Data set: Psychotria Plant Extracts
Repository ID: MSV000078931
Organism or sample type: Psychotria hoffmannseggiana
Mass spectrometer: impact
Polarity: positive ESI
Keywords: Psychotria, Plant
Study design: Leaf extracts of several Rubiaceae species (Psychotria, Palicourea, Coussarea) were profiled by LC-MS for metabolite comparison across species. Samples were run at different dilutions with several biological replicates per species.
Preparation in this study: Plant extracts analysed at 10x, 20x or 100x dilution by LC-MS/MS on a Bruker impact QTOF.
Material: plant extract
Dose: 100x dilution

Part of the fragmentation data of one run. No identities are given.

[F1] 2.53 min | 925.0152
very strong, above 70% of base peak: 922.010. strong, 30-70%: 923.013. medium, 10-30%: 565.964; 677.979; 789.982. weak, below 10%: 247.931; 321.938; 678.993; 790.990; 921.856; 923.121.

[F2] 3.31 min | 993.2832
very strong, above 70% of base peak: 301.070. medium, 10-30%: 302.076; 831.224. weak, below 10%: 303.073; 463.124; 832.228; 922.052.

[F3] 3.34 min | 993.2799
very strong, above 70% of base peak: 301.070. medium, 10-30%: 302.075; 831.229. weak, below 10%: 303.079; 463.131; 832.236.

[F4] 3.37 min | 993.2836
very strong, above 70% of base peak: 301.070. medium, 10-30%: 302.074; 831.243; 832.236. weak, below 10%: 161.808; 170.853; 177.053; 202.999; 250.758; 258.050; 284.024; 301.917; 365.053; 399.025; 399.161; 463.127; 539.217; 578.049; 726.277; 794.120.

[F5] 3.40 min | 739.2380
very strong, above 70% of base peak: 381.116. strong, 30-70%: 382.116. medium, 10-30%: 319.109. weak, below 10%: 113.023; 119.994; 140.956; 149.850; 152.896; 187.135; 210.052; 237.027; 237.083; 238.076; 259.247; 275.089; 282.884; 283.893; 315.094; 317.063; 320.129; 325.102; 330.149; 343.097; 347.113; 352.933; 362.161; 364.102; 378.116; 381.016; 383.122; 384.115; 403.931; 446.978; 487.970; 490.581.

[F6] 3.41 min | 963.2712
very strong, above 70% of base peak: 301.069. medium, 10-30%: 302.076; 381.112; 463.111. weak, below 10%: 113.021; 207.066; 212.868; 233.200; 284.195; 286.049; 300.173; 300.860; 301.022; 301.112; 302.128; 303.072; 317.017; 319.111; 343.920; 391.031; 423.032; 464.140; 541.202; 604.981; 608.472; 620.946; 639.146; 678.530; 699.589; 765.085; 768.005; 784.397; 793.139; 801.234; 922.016; 939.101.

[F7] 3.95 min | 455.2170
very strong, above 70% of base peak: 455.216. strong, 30-70%: 293.162. medium, 10-30%: 182.085; 219.089; 220.091; 263.152; 294.168; 296.191. weak, below 10%: 99.045; 127.034; 137.967; 154.067; 168.076; 181.072; 183.087; 197.132; 205.040; 233.100; 240.144; 243.888; 257.117; 260.132; 270.981; 271.122; 273.144; 275.150; 276.146; 288.932; 295.183; 342.397; 368.872; 392.220; 398.874; 440.885; 453.185; 453.214.

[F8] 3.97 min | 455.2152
very strong, above 70% of base peak: 455.217. strong, 30-70%: 293.164. medium, 10-30%: 182.084. weak, below 10%: 101.022; 111.862; 135.940; 179.970; 181.077; 183.090; 184.098; 218.880; 219.092; 222.107; 233.109; 233.884; 241.809; 245.132; 250.141; 263.140; 274.142; 275.153; 276.160; 277.169; 292.148; 293.981; 294.134; 294.166; 295.180; 296.178; 299.153; 302.000; 303.895; 338.878; 441.524; 451.335; 453.207.

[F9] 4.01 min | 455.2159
very strong, above 70% of base peak: 455.217. medium, 10-30%: 182.085; 293.164; 294.165. weak, below 10%: 115.038; 135.064; 150.198; 160.994; 181.078; 183.091; 187.789; 190.955; 191.161; 196.833; 219.094; 220.098; 223.168; 247.118; 260.123; 263.147; 275.153; 276.157; 278.901; 293.735; 294.137; 295.178; 314.216; 322.837; 353.153; 359.250; 369.764; 401.662; 407.346; 413.665; 433.523; 453.194.

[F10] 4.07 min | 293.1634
very strong, above 70% of base peak: 293.166. strong, 30-70%: 182.084; 219.092; 220.094. medium, 10-30%: 144.080; 181.074; 183.091; 221.108; 233.106; 249.136; 291.149. weak, below 10%: 105.870; 141.055; 142.183; 152.107; 154.067; 157.082; 167.077; 170.991; 179.789; 181.220; 183.057; 189.771; 191.079; 195.105; 206.074; 207.095; 210.127; 218.079; 235.121; 251.155; 259.125; 261.128; 272.960; 273.134; 275.156.

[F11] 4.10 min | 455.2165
very strong, above 70% of base peak: 455.215. medium, 10-30%: 219.091; 293.166. weak, below 10%: 100.026; 109.053; 156.080; 166.996; 181.085; 182.089; 183.086; 214.838; 219.169; 220.097; 242.835; 249.864; 250.144; 262.749; 274.132; 275.155; 277.865; 292.160; 294.173; 295.179; 303.236; 314.707; 343.713; 356.888; 362.914; 383.066; 436.216; 439.256; 453.189.

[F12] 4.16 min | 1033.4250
very strong, above 70% of base peak: 517.217. strong, 30-70%: 500.189. medium, 10-30%: 251.094; 308.127; 320.126; 326.135; 338.140; 355.165; 488.191; 501.194; 518.221. weak, below 10%: 120.011; 144.080; 158.100; 168.086; 176.072; 188.122; 214.078; 248.146; 250.097; 257.111; 267.113; 269.103; 285.128; 286.127; 287.989; 310.937; 321.126; 327.150; 328.146; 337.144; 340.129; 355.015; 355.243; 359.133; 428.091.
